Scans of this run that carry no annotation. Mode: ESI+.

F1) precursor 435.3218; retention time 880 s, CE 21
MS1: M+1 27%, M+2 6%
# m/z;Rel. Int.
136.1485;29
155.0853;31
280.9877;30
394.9277;34
435.3268;100

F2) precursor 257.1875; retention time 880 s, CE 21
# m/z;Rel. Int.
90.0052;1
119.9543;1
169.1283;1
195.0128;2
196.0050;2
238.0683;1
257.1876;100

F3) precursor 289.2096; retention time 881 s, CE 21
# m/z;Rel. Int.
88.1121;100
115.9985;10
202.0656;15
202.0888;22

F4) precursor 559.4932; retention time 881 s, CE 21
# m/z;Rel. Int.
64.9775;53
161.0493;56
192.9543;43
335.8285;45
349.8552;47
475.3988;62
517.4445;100

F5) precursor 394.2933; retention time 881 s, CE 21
# m/z;Rel. Int.
50.9791;28
57.0699;31
88.9435;36
109.9156;31
150.0268;57
180.7880;26
209.1172;100
324.7090;29

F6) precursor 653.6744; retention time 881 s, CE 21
# m/z;Rel. Int.
72.9399;17
88.1120;100
107.8789;20
144.1572;15
189.8543;16
216.8509;14
246.0615;17
249.0522;17
268.0216;16
358.3027;16
431.0886;19
468.5167;16
566.5684;19
653.6761;35

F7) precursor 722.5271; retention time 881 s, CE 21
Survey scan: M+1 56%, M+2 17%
# m/z;Rel. Int.
159.9140;2
248.0389;2
275.2226;2
275.9563;3
469.3372;3
495.2649;9
551.3282;18
552.3336;3
607.3909;23
663.4541;25
722.5261;100

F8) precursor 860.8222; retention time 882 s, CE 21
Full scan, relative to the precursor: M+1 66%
# m/z;Rel. Int.
170.9120;13
369.3523;100
564.9922;17
566.4951;13
647.9016;15

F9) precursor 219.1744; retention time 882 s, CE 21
# m/z;Rel. Int.
57.9109;2
70.0346;2
170.1192;2
219.1742;100

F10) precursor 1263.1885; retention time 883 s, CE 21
# m/z;Rel. Int.
135.1166;13
189.7817;8
209.7910;8
635.0338;9
647.4866;7
818.5972;9
1263.1934;100

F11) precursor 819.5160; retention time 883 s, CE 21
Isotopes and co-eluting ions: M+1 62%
# m/z;Rel. Int.
152.1171;74
156.1750;80
212.9365;69
248.8047;76
425.5037;74
429.2387;89
578.7046;100
667.4313;84

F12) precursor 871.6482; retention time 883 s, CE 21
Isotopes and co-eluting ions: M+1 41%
# m/z;Rel. Int.
99.0610;11
163.8910;10
206.9761;11
209.2013;100
358.7394;11
549.6388;11
770.7112;14

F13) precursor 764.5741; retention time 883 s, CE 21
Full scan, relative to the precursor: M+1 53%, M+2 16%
# m/z;Rel. Int.
102.1277;100
764.5746;34

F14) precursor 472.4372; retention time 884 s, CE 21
# m/z;Rel. Int.
59.9539;49
102.0369;49
102.1276;100
103.1231;50
198.1167;54
334.0827;48
419.1574;50
435.0781;53

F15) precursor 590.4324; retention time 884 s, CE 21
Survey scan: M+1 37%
# m/z;Rel. Int.
102.1278;100
123.8376;14
133.0125;14
334.8074;14
354.0972;16
401.4538;15
577.9178;14
590.4307;38

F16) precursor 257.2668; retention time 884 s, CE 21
# m/z;Rel. Int.
52.9382;1
188.7864;1
194.0088;1
195.0124;3
196.0051;2
230.9062;1
257.2669;100

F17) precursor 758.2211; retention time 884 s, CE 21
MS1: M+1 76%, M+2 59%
# m/z;Rel. Int.
149.0449;59
184.0733;46
221.0845;36
239.0948;34
281.0510;79
282.0511;34
299.0621;100
300.0633;37
355.0695;54
356.0720;55
359.0294;38
360.0294;37
415.0395;39
416.0372;47
429.0896;53
430.0890;45
503.1071;34
504.1080;37

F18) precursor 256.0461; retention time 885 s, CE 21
# m/z;Rel. Int.
88.0757;8
125.1072;10
194.0092;68
256.0460;100

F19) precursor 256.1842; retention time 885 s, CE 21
# m/z;Rel. Int.
125.1072;1
157.0791;1
194.0092;4
256.1840;100

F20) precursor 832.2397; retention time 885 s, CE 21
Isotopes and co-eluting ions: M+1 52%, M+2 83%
# m/z;Rel. Int.
116.9446;7
140.1725;7
221.0845;12
225.0432;11
239.0948;8
281.0522;8
299.0631;15
352.2813;7
355.0696;67
359.0287;12
415.0379;9
429.0876;9
433.1493;8
493.0846;7
832.2385;100

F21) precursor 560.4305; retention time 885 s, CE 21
# m/z;Rel. Int.
81.9766;42
121.9849;38
148.8521;40
151.1970;47
158.9643;100
170.1540;64
183.1343;41
203.0695;48
416.1863;44
518.4497;67
540.6906;44

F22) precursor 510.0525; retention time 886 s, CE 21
# m/z;Rel. Int.
102.1280;100
158.9648;90
200.8089;74
227.1997;72
447.0047;81

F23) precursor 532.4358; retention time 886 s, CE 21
# m/z;Rel. Int.
112.8948;23
114.8399;27
120.9948;23
129.9462;21
133.9403;26
138.0374;30
142.1224;100
247.1751;27

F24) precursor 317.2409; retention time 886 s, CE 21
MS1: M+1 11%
# m/z;Rel. Int.
67.9416;9
92.9479;10
102.1276;100
173.9553;9
277.9771;8
307.9933;9

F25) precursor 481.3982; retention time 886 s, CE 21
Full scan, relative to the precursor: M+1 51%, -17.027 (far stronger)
# m/z;Rel. Int.
89.0597;35
133.0859;38
178.0913;28
249.9525;29
283.1754;100
340.7855;30

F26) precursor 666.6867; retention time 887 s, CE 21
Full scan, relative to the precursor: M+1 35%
# m/z;Rel. Int.
102.1277;100
126.0603;5
131.9713;5
173.9597;5
213.8101;5
217.9459;5
316.6783;5
380.6532;5
432.9401;5
538.2372;5
565.5665;17
593.5941;5
666.6885;23

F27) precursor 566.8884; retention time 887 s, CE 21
# m/z;Rel. Int.
79.1150;29
120.0085;42
127.9579;32
158.9640;100
207.1165;36
282.2793;81
282.2987;44
283.2830;98
299.3065;42
300.3077;52
309.3259;40
310.3095;42
311.3141;50
327.3366;57
328.3408;74
379.1605;34
430.9138;54

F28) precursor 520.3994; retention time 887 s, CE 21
# m/z;Rel. Int.
64.9440;93
94.0656;82
113.9450;80
329.1717;100
494.2588;83

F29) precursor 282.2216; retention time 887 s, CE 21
# m/z;Rel. Int.
94.9712;4
162.0487;4
282.2219;100

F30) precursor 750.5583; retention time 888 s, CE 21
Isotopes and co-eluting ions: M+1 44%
# m/z;Rel. Int.
88.1120;100
750.5579;53

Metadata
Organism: Homo sapiens; human cytomegalovirus
MS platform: Thermo Orbitrap Exploris 240
Treatment: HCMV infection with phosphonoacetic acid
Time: 72 hours post infection
Strain: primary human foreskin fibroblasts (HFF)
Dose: 100 ug/mL
Material: cultured primary fibroblast cells
Method: positive mode, reversed phase C18
Dataset: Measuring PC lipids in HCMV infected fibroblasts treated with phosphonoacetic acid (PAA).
